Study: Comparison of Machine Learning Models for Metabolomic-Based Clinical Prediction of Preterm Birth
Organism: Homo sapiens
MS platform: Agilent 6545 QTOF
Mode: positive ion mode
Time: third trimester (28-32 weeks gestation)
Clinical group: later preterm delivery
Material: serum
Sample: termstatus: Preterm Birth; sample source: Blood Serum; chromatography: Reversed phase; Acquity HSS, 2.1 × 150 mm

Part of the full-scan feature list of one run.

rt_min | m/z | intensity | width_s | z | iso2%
10.67 | 199.093 | 2.3e3 | 4 | 2 | -
10.67 | 70.991 | 1.9e3 | 117 | - | -
10.67 | 142.976 | 1.2e3 | 63 | - | -
10.67 | 259.063 | 7.2e2 | 4 | - | -
10.67 | 296.153 | 7.1e2 | 3 | 2 | -
10.67 | 300.089 | 5.6e2 | 4 | - | -
10.68 | 101.950 | 1.5e3 | 70 | - | -
10.68 | 567.887 | 1.4e3 | 13 | - | -
10.68 | 694.477 | 6.4e2 | 10 | - | -
10.69 | 465.955 | 5.9e2 | 15 | 3 | -
10.70 | 687.939 | 5.7e2 | 13 | - | -
10.71 | 568.388 | 9.2e2 | 13 | - | -
10.71 | 570.866 | 1.8e3 | 13 | 2 | -
10.71 | 693.474 | 1.8e3 | 10 | - | -
10.73 | 311.197 | 1.1e3 | 7 | - | -
10.73 | 570.365 | 3.3e3 | 13 | - | -
10.73 | 687.437 | 8.0e2 | 14 | - | -
10.75 | 453.291 | 3.7e3 | 12 | 2 | -
10.75 | 371.275 | 1.2e3 | 12 | - | -
10.76 | 883.594 | 6.0e2 | 12 | - | -
10.76 | 327.249 | 1.5e3 | 11 | - | -
10.77 | 450.814 | 1.4e3 | 12 | - | -
10.77 | 662.947 | 6.6e2 | 13 | - | -
10.78 | 331.186 | 1.2e3 | 4 | - | -
10.78 | 451.315 | 7.2e2 | 12 | - | -
10.80 | 548.352 | 3.6e3 | 12 | 2 | -
10.80 | 335.124 | 1.2e3 | 4 | - | -
10.80 | 465.244 | 1.1e3 | 7 | - | -
10.80 | 508.374 | 8.9e2 | 6 | - | -
10.81 | 367.186 | 8.9e2 | 6 | - | -
10.81 | 665.926 | 8.8e2 | 11 | - | -
10.82 | 663.449 | 5.7e2 | 14 | - | -
10.82 | 665.425 | 1.1e3 | 13 | 1 | -
10.82 | 281.171 | 9.3e2 | 5 | - | -
10.84 | 545.874 | 1.4e3 | 13 | 2 | -
10.84 | 295.166 | 1.1e3 | 4 | - | -
10.86 | 409.197 | 2.3e3 | 4 | - | -
10.87 | 640.934 | 7.8e2 | 10 | - | -
10.87 | 643.913 | 1.0e3 | 13 | 2 | -
10.88 | 428.800 | 7.6e2 | 11 | - | -
10.88 | 410.200 | 5.6e2 | 4 | - | -
10.88 | 431.780 | 1.1e3 | 11 | - | -
10.89 | 643.411 | 1.4e3 | 13 | - | -
10.89 | 649.447 | 1.1e3 | 9 | 1 | -
10.89 | 92.503 | 7.4e2 | 24 | - | -
10.89 | 92.006 | 6.3e2 | 56 | - | -
10.91 | 91.504 | 3.8e3 | 165 | - | -
10.91 | 431.278 | 2.3e3 | 12 | - | -
10.91 | 314.304 | 9.6e2 | 3 | - | -
10.92 | 495.292 | 1.4e3 | 3 | 1 | -
10.92 | 839.567 | 7.3e2 | 11 | 1 | -
10.93 | 339.156 | 2.0e3 | 4 | 1 | 42
10.93 | 523.861 | 1.5e3 | 12 | 2 | -
10.93 | 269.246 | 7.3e2 | 5 | - | -
10.94 | 526.339 | 3.5e3 | 12 | 2 | -
10.95 | 324.216 | 4.1e3 | 4 | 1 | -
10.95 | 57.069 | 7.5e2 | 4 | - | -
10.95 | 317.114 | 6.8e2 | 4 | - | -
10.95 | 205.086 | 6.5e2 | 4 | - | -
10.97 | 411.092 | 1.8e3 | 4 | 1 | -
11.01 | 591.405 | 6.2e2 | 4 | - | -
11.02 | 621.399 | 1.8e3 | 12 | 2 | -
11.02 | 618.921 | 8.5e2 | 14 | 1 | -
11.03 | 354.262 | 6.2e2 | 4 | - | -
11.04 | 501.848 | 1.4e3 | 13 | - | -
11.04 | 547.379 | 8.2e2 | 5 | 1 | -
11.04 | 409.767 | 5.8e2 | 13 | - | -
11.05 | 504.325 | 2.9e3 | 12 | - | -
11.05 | 795.542 | 8.2e2 | 11 | 1 | -
11.05 | 353.207 | 1.0e3 | 4 | - | -
11.06 | 502.349 | 6.7e2 | 14 | - | -
11.06 | 597.409 | 5.8e2 | 15 | - | -
11.07 | 504.827 | 1.6e3 | 13 | 2 | -
11.07 | 503.353 | 1.5e3 | 4 | - | -
11.07 | 409.265 | 1.2e3 | 12 | - | -
11.08 | 485.303 | 6.6e2 | 9 | - | -
11.09 | 327.229 | 1.5e3 | 3 | - | -
11.10 | 459.327 | 2.2e3 | 4 | 1 | -
11.10 | 331.223 | 1.4e3 | 4 | 1 | -
11.10 | 599.386 | 1.8e3 | 13 | 2 | -
11.12 | 415.302 | 3.5e3 | 4 | 1 | -
11.13 | 297.239 | 6.9e2 | 10 | - | -
11.14 | 157.083 | 1.3e3 | 83 | - | -
11.14 | 186.583 | 1.2e3 | 3 | - | -
11.14 | 166.070 | 6.1e2 | 3 | - | -
11.14 | 371.275 | 4.4e3 | 4 | 1 | -
11.17 | 596.908 | 8.7e2 | 13 | - | -
11.20 | 577.372 | 1.8e3 | 14 | - | -
11.21 | 482.315 | 3.1e3 | 10 | 2 | -
11.21 | 479.834 | 9.9e2 | 12 | - | -
11.23 | 574.894 | 8.9e2 | 13 | 2 | -
11.23 | 480.336 | 5.9e2 | 12 | - | -
11.23 | 545.306 | 5.9e2 | 4 | - | -
11.23 | 577.874 | 1.2e3 | 11 | 2 | -
11.24 | 751.515 | 6.9e2 | 12 | - | -
11.25 | 361.176 | 1.6e3 | 6 | - | -
11.25 | 483.318 | 5.6e2 | 10 | - | -
11.28 | 349.175 | 1.5e3 | 4 | - | -
11.29 | 672.432 | 7.8e2 | 12 | 2 | -
11.30 | 391.186 | 1.1e3 | 10 | - | -
11.31 | 211.111 | 7.9e2 | 3 | - | -
11.31 | 460.801 | 7.8e2 | 11 | - | -
11.33 | 439.187 | 8.9e2 | 4 | - | -
11.33 | 553.383 | 6.3e2 | 12 | - | -
11.35 | 460.299 | 1.5e3 | 12 | 1 | -
11.35 | 361.176 | 1.5e3 | 4 | 1 | -
11.36 | 555.861 | 9.9e2 | 13 | 2 | -
11.36 | 321.239 | 5.6e2 | 7 | - | -
11.37 | 552.881 | 9.6e2 | 11 | - | -
11.37 | 555.359 | 1.5e3 | 14 | - | -
11.37 | 457.821 | 6.8e2 | 13 | 2 | -
11.37 | 693.474 | 5.8e2 | 7 | - | -
11.38 | 201.975 | 1.4e3 | 87 | - | -
11.38 | 650.420 | 8.3e2 | 13 | 2 | -
11.38 | 203.970 | 5.6e2 | 85 | - | -
11.41 | 524.369 | 1.1e3 | 6 | 1 | -
11.43 | 649.447 | 9.3e2 | 6 | 1 | -
11.45 | 479.259 | 7.7e2 | 4 | - | -
11.46 | 327.228 | 9.2e2 | 4 | - | -
11.46 | 628.908 | 6.1e2 | 12 | - | -
11.46 | 315.228 | 6.0e2 | 8 | - | -
11.47 | 605.421 | 1.3e3 | 6 | - | -
11.47 | 182.961 | 8.9e2 | 97 | - | -
11.48 | 533.346 | 1.4e3 | 13 | 2 | -
11.48 | 628.406 | 8.4e2 | 14 | - | -
11.48 | 600.466 | 6.0e2 | 6 | - | -
11.49 | 561.395 | 1.4e3 | 6 | 1 | -
11.50 | 556.440 | 6.9e2 | 6 | - | -
11.51 | 517.369 | 1.3e3 | 6 | - | -
11.51 | 325.212 | 7.1e2 | 5 | - | -
11.52 | 101.070 | 6.4e2 | 69 | - | -
11.53 | 512.413 | 6.7e2 | 7 | - | -
11.53 | 438.286 | 7.9e2 | 12 | 2 | -
11.55 | 233.189 | 1.3e3 | 4 | - | -
11.56 | 530.869 | 7.8e2 | 11 | - | -
11.57 | 473.343 | 1.3e3 | 5 | 1 | -
11.59 | 429.317 | 9.0e2 | 6 | - | -
11.60 | 512.502 | 2.6e3 | 6 | 1 | -
11.60 | 606.895 | 6.1e2 | 14 | - | -
11.60 | 385.290 | 5.8e2 | 7 | - | -
11.62 | 606.394 | 1.1e3 | 13 | - | -
11.62 | 508.856 | 6.6e2 | 13 | 2 | -
11.64 | 511.333 | 1.3e3 | 12 | - | -
11.68 | 511.835 | 6.7e2 | 13 | - | -
11.70 | 311.218 | 1.1e3 | 4 | - | -
11.72 | 549.337 | 7.0e2 | 3 | - | -
11.73 | 493.275 | 9.6e2 | 3 | - | -
11.73 | 223.988 | 9.3e2 | 105 | - | -
11.75 | 584.380 | 8.0e2 | 14 | - | -
11.76 | 103.955 | 4.2e3 | 121 | - | -
11.76 | 429.316 | 6.1e2 | 3 | - | -
11.77 | 315.228 | 1.9e3 | 4 | 1 | -
11.77 | 297.239 | 2.2e3 | 4 | - | -
11.77 | 341.265 | 1.5e3 | 4 | - | -
11.77 | 385.291 | 6.4e2 | 5 | - | -
11.78 | 489.320 | 8.2e2 | 12 | - | -
11.79 | 199.169 | 2.8e3 | 4 | 1 | -
11.79 | 111.116 | 1.8e3 | 3 | - | -
11.79 | 595.415 | 6.2e2 | 4 | - | -
11.80 | 332.278 | 1.7e3 | 5 | - | -
11.87 | 145.985 | 6.2e2 | 72 | - | -
11.87 | 562.367 | 6.0e2 | 14 | - | -
11.89 | 562.869 | 5.8e2 | 11 | - | -
11.90 | 105.953 | 1.7e3 | 123 | - | -
11.93 | 335.150 | 1.3e3 | 4 | 1 | 45
11.93 | 496.361 | 5.8e2 | 3 | - | -
11.94 | 466.533 | 2.2e3 | 8 | 1 | -
11.94 | 473.286 | 2.6e3 | 4 | 1 | -
11.99 | 355.280 | 1.5e3 | 9 | 1 | -
11.99 | 663.462 | 6.7e2 | 7 | - | -
11.99 | 311.254 | 2.8e3 | 8 | 1 | -
12.03 | 540.533 | 3.5e3 | 7 | 1 | -
12.03 | 619.437 | 8.9e2 | 7 | - | -
12.04 | 460.362 | 1.9e3 | 4 | 1 | -
12.04 | 489.352 | 8.6e2 | 3 | - | -
12.05 | 140.068 | 1.2e3 | 5 | - | -
12.05 | 475.301 | 8.4e2 | 3 | - | -
12.05 | 421.109 | 6.6e2 | 3 | - | -
12.05 | 226.950 | 2.1e3 | 4 | - | -
12.05 | 459.267 | 2.1e3 | 3 | - | -
12.05 | 90.976 | 1.2e3 | 3 | - | -
12.05 | 326.161 | 1.0e3 | 4 | - | -
12.05 | 570.455 | 7.1e2 | 8 | - | -
12.06 | 575.411 | 1.2e3 | 6 | - | -
12.07 | 485.110 | 1.6e3 | 3 | 1 | 30
12.08 | 508.186 | 6.1e2 | 4 | - | -
12.09 | 531.384 | 1.2e3 | 7 | - | -
12.10 | 507.291 | 1.1e3 | 5 | 1 | -
12.10 | 526.429 | 6.2e2 | 7 | - | -
12.11 | 124.087 | 2.1e3 | 139 | - | -
12.11 | 487.359 | 1.0e3 | 7 | 1 | -
12.13 | 111.020 | 6.8e2 | 65 | - | -
12.14 | 443.332 | 1.2e3 | 6 | 1 | -
12.16 | 399.306 | 5.8e2 | 8 | - | -
12.16 | 123.091 | 2.4e3 | 204 | - | -
12.21 | 118.122 | 1.4e3 | 167 | - | -
12.21 | 373.210 | 1.1e3 | 5 | - | -
12.21 | 441.200 | 6.6e2 | 4 | - | -
12.21 | 385.166 | 4.4e3 | 4 | 1 | 31
12.21 | 329.246 | 1.6e3 | 4 | 1 | -
12.25 | 460.267 | 1.7e3 | 18 | - | -
12.26 | 311.149 | 1.7e3 | 4 | - | -
12.26 | 379.137 | 5.8e2 | 4 | - | -
12.26 | 352.177 | 3.7e3 | 4 | 1 | 38
12.27 | 313.146 | 6.1e2 | 4 | - | -
12.29 | 520.580 | 1.0e3 | 11 | 1 | -
12.31 | 490.351 | 1.4e3 | 5 | - | -
12.35 | 508.580 | 8.1e2 | 9 | 1 | -
12.36 | 365.159 | 8.2e2 | 4 | - | -
12.36 | 431.148 | 5.9e2 | 4 | - | -
12.37 | 305.246 | 2.4e3 | 3 | 1 | -
12.37 | 349.210 | 1.4e3 | 3 | 1 | -
12.37 | 429.153 | 1.3e3 | 4 | - | -
12.37 | 417.198 | 7.1e2 | 3 | - | -
12.38 | 114.956 | 1.1e3 | 16 | - | -
12.40 | 100.956 | 1.7e3 | 18 | - | -
12.40 | 85.941 | 1.0e3 | 19 | - | -
12.41 | 139.987 | 1.6e3 | 18 | - | -
12.41 | 576.329 | 5.9e2 | 5 | - | -
12.42 | 142.991 | 8.8e2 | 14 | - | -
12.43 | 115.964 | 1.2e3 | 21 | - | -
12.43 | 381.202 | 8.4e2 | 6 | - | -
12.43 | 126.967 | 9.2e2 | 18 | - | -
12.45 | 99.968 | 2.4e3 | 17 | - | -
12.45 | 145.954 | 2.2e3 | 15 | - | -
12.45 | 140.995 | 1.7e3 | 15 | - | -
12.45 | 284.910 | 8.7e2 | 7 | - | -
12.45 | 141.983 | 6.8e2 | 15 | - | -
12.46 | 186.980 | 3.1e3 | 15 | - | -
12.47 | 682.361 | 2.4e3 | 4 | 1 | -
12.47 | 101.964 | 1.1e3 | 17 | - | -
12.47 | 568.564 | 1.1e3 | 9 | - | -
12.48 | 659.285 | 1.9e3 | 4 | 1 | -
12.48 | 525.317 | 1.3e3 | 3 | 1 | -
12.48 | 548.392 | 8.1e2 | 2 | 1 | -
12.48 | 405.153 | 2.0e3 | 6 | 1 | 35
12.49 | 463.337 | 1.0e3 | 5 | - | -
12.49 | 343.221 | 5.7e2 | 3 | - | -
12.50 | 353.265 | 6.7e2 | 3 | - | -
12.50 | 489.353 | 6.6e2 | 6 | - | -
12.50 | 140.067 | 2.2e3 | 4 | - | -
12.50 | 535.395 | 1.4e3 | 3 | 1 | -
12.50 | 90.976 | 1.3e3 | 4 | - | -
12.50 | 281.246 | 7.4e2 | 4 | - | -
12.50 | 557.377 | 5.9e2 | 3 | - | -
12.50 | 393.197 | 5.8e2 | 3 | - | -
12.51 | 341.159 | 1.1e3 | 6 | - | -
12.51 | 325.210 | 5.9e2 | 4 | - | -
12.52 | 340.164 | 1.4e3 | 6 | - | -
12.52 | 509.379 | 1.0e3 | 3 | - | -
12.55 | 381.203 | 1.7e3 | 4 | 1 | 41
12.61 | 245.879 | 6.2e2 | 15 | - | -
12.61 | 243.883 | 1.4e3 | 23 | - | -
12.62 | 548.611 | 7.7e2 | 14 | - | -
12.63 | 284.910 | 9.5e2 | 20 | - | -
12.67 | 536.611 | 7.3e2 | 11 | - | -
12.69 | 247.166 | 5.7e2 | 27 | - | -
12.74 | 363.181 | 2.8e3 | 3 | 1 | 36
12.76 | 296.293 | 6.6e2 | 5 | - | -
12.84 | 502.387 | 1.0e3 | 4 | 1 | -
12.91 | 469.387 | 9.4e2 | 4 | 1 | -
12.95 | 582.205 | 9.1e2 | 2 | 1 | -
12.95 | 584.486 | 6.6e2 | 2 | - | -
12.95 | 514.445 | 6.6e2 | 5 | - | -
12.96 | 559.129 | 6.8e2 | 3 | - | -
12.97 | 491.369 | 4.2e3 | 3 | 1 | -
12.97 | 513.351 | 2.4e3 | 3 | 1 | -
12.97 | 605.375 | 7.6e2 | 3 | - | -
12.97 | 535.333 | 6.4e2 | 2 | - | -
12.98 | 583.392 | 3.0e3 | 3 | 1 | -
12.98 | 591.385 | 1.1e3 | 4 | 1 | -
12.98 | 489.353 | 9.8e2 | 4 | - | -
12.98 | 541.384 | 6.2e2 | 5 | - | -
12.98 | 537.410 | 1.6e3 | 3 | 1 | -
12.98 | 449.140 | 1.0e3 | 5 | - | -
12.98 | 559.393 | 8.7e2 | 3 | - | -
12.98 | 401.135 | 7.6e2 | 4 | - | -
12.98 | 493.325 | 7.6e2 | 5 | - | -
12.98 | 511.335 | 6.4e2 | 4 | - | -
12.98 | 447.902 | 5.6e2 | 23 | - | -
12.99 | 90.976 | 4.2e3 | 5 | - | -
12.99 | 140.067 | 2.1e3 | 6 | - | -
12.99 | 517.127 | 6.1e2 | 5 | - | -
12.99 | 607.390 | 3.0e3 | 3 | 1 | -
12.99 | 437.191 | 1.6e3 | 8 | 1 | -
12.99 | 301.210 | 6.3e2 | 3 | - | -
12.99 | 279.228 | 5.9e2 | 3 | - | -
12.99 | 659.374 | 5.8e2 | 5 | - | -
12.99 | 675.377 | 5.8e2 | 4 | - | -
13.00 | 158.963 | 3.7e3 | 6 | - | -
13.00 | 107.967 | 1.7e3 | 38 | - | -
13.00 | 515.368 | 1.1e3 | 4 | 1 | -
13.00 | 586.502 | 8.6e2 | 4 | 1 | -
13.00 | 537.351 | 5.7e2 | 4 | - | -
13.00 | 243.941 | 2.1e3 | 44 | - | -
13.03 | 362.925 | 7.1e2 | 11 | - | -
13.03 | 441.296 | 6.6e2 | 8 | - | -
13.03 | 379.914 | 6.3e2 | 40 | - | -
13.03 | 354.192 | 5.8e2 | 8 | - | -
13.04 | 294.937 | 8.7e2 | 44 | - | -
13.06 | 406.328 | 3.6e3 | 8 | 1 | -
13.07 | 311.928 | 6.5e2 | 27 | - | -
13.08 | 514.444 | 5.8e2 | 8 | - | -
13.09 | 98.961 | 2.3e3 | 4 | - | -
13.09 | 429.403 | 6.0e2 | 4 | - | -
13.13 | 339.181 | 1.6e3 | 7 | - | -
13.14 | 513.351 | 9.8e2 | 4 | - | -
13.15 | 585.408 | 3.5e3 | 3 | 1 | -
13.15 | 140.067 | 1.8e3 | 4 | - | -
13.15 | 607.390 | 1.1e3 | 2 | 1 | -
13.15 | 535.395 | 8.1e2 | 3 | 1 | -
13.17 | 341.177 | 6.8e2 | 7 | - | -
13.19 | 407.168 | 8.5e2 | 6 | - | -
13.21 | 578.403 | 5.7e2 | 2 | - | -
13.33 | 430.912 | 8.1e2 | 84 | - | -
13.41 | 157.083 | 6.2e2 | 47 | - | -
13.49 | 409.234 | 1.2e3 | 4 | - | -
13.59 | 124.087 | 1.8e3 | 99 | - | -
13.72 | 483.306 | 1.1e3 | 4 | 1 | -
13.77 | 365.134 | 1.4e3 | 90 | - | -
13.77 | 105.953 | 1.7e3 | 95 | - | -
13.77 | 337.103 | 6.1e2 | 48 | - | -
13.88 | 245.879 | 1.0e3 | 45 | - | -
13.99 | 103.955 | 4.2e3 | 96 | - | -
14.01 | 122.096 | 8.3e2 | 101 | - | -
14.02 | 633.148 | 6.0e2 | 4 | 1 | -
14.10 | 617.473 | 1.1e3 | 4 | - | -
14.12 | 519.400 | 1.5e3 | 3 | 1 | -
14.12 | 542.476 | 9.7e2 | 4 | 1 | -
14.12 | 382.223 | 1.3e3 | 4 | - | -
14.12 | 341.197 | 1.1e3 | 4 | - | -
14.12 | 450.211 | 6.2e2 | 5 | - | -
14.13 | 388.210 | 5.8e2 | 12 | - | -
14.14 | 460.267 | 1.5e3 | 11 | - | -
14.22 | 396.346 | 7.3e2 | 6 | - | -
14.23 | 418.327 | 1.0e3 | 5 | 1 | -
14.24 | 441.403 | 9.4e2 | 5 | - | -
14.24 | 145.985 | 7.5e2 | 85 | - | -
14.45 | 413.264 | 7.9e2 | 6 | - | -
14.48 | 306.893 | 6.9e2 | 57 | - | -
14.52 | 393.296 | 1.2e3 | 5 | - | -
14.59 | 100.112 | 5.7e2 | 67 | - | -
14.62 | 585.268 | 1.3e3 | 5 | 1 | -
14.64 | 118.086 | 7.2e2 | 15 | - | -
14.66 | 116.971 | 6.4e2 | 22 | - | -
14.70 | 187.982 | 1.3e3 | 12 | - | -
14.70 | 244.884 | 8.9e2 | 14 | - | -
14.72 | 286.905 | 1.5e3 | 14 | 1 | -
14.73 | 92.005 | 1.4e3 | 9 | - | -
14.73 | 162.944 | 1.6e3 | 13 | - | -
14.73 | 75.945 | 8.5e2 | 12 | - | -
14.74 | 142.991 | 2.9e3 | 16 | - | -
14.74 | 87.936 | 2.0e3 | 13 | - | -
14.74 | 117.959 | 1.8e3 | 13 | - | -
14.74 | 128.962 | 1.6e3 | 14 | - | -
14.74 | 57.934 | 1.3e3 | 14 | - | -
14.74 | 165.990 | 7.1e2 | 7 | - | -
14.74 | 285.911 | 6.5e2 | 15 | - | -
14.74 | 146.956 | 6.3e2 | 15 | - | -
14.74 | 115.964 | 4.4e3 | 14 | - | -
14.74 | 102.954 | 1.0e3 | 14 | - | -
14.74 | 144.961 | 7.4e2 | 13 | - | -
14.74 | 302.896 | 6.2e2 | 10 | - | -
14.74 | 97.953 | 5.9e2 | 8 | - | -
14.75 | 71.990 | 1.2e3 | 9 | - | -
14.75 | 111.020 | 1.2e3 | 11 | - | -
14.75 | 202.978 | 9.2e2 | 10 | - | -
14.75 | 59.929 | 6.8e2 | 10 | - | -
14.75 | 494.809 | 5.7e2 | 11 | - | -
14.75 | 141.983 | 2.7e3 | 15 | - | -
14.75 | 91.008 | 2.7e3 | 10 | - | -
14.75 | 185.988 | 1.9e3 | 15 | - | -
14.75 | 113.947 | 9.4e2 | 16 | - | -
14.75 | 71.492 | 8.2e2 | 7 | - | -
14.75 | 296.293 | 6.3e2 | 12 | - | -
14.76 | 124.964 | 4.0e3 | 9 | - | -
14.76 | 126.967 | 3.9e3 | 15 | - | -
14.76 | 101.964 | 3.6e3 | 18 | - | -
14.76 | 245.879 | 2.5e3 | 17 | - | -
14.76 | 116.952 | 2.2e3 | 13 | - | -
14.76 | 84.945 | 2.2e3 | 17 | - | -
14.76 | 138.980 | 2.1e3 | 9 | - | -
14.76 | 188.979 | 1.8e3 | 16 | - | -
14.76 | 78.999 | 1.5e3 | 9 | - | -
14.76 | 147.952 | 1.0e3 | 17 | - | -
14.76 | 86.941 | 8.1e2 | 14 | - | -
14.76 | 79.997 | 6.4e2 | 7 | - | -
14.76 | 415.210 | 5.6e2 | 14 | - | -
14.76 | 284.910 | 3.9e3 | 15 | - | -
14.76 | 93.503 | 6.1e2 | 7 | - | -
14.77 | 160.949 | 4.1e3 | 11 | - | -
14.77 | 92.503 | 1.9e3 | 8 | - | -
14.77 | 125.972 | 1.0e3 | 13 | - | -
14.77 | 74.937 | 6.8e2 | 15 | - | -
14.78 | 70.495 | 9.6e2 | 9 | - | -
14.78 | 83.997 | 5.9e2 | 9 | - | -
14.79 | 252.972 | 1.0e3 | 23 | - | -
14.79 | 100.075 | 9.2e2 | 11 | - | -
14.86 | 281.247 | 1.4e3 | 5 | - | -
14.87 | 876.798 | 9.1e2 | 10 | 1 | -
14.88 | 317.268 | 6.2e2 | 13 | - | -
14.95 | 653.426 | 1.3e3 | 12 | - | -
14.97 | 619.488 | 9.1e2 | 12 | - | -
14.98 | 655.423 | 5.8e2 | 12 | - | -
15.01 | 141.958 | 6.0e2 | 9 | - | -
15.02 | 380.208 | 7.7e2 | 12 | - | -
15.95 | 122.053 | 4.3e3 | 72 | - | -
17.06 | 924.013 | 3.7e3 | 39 | - | -
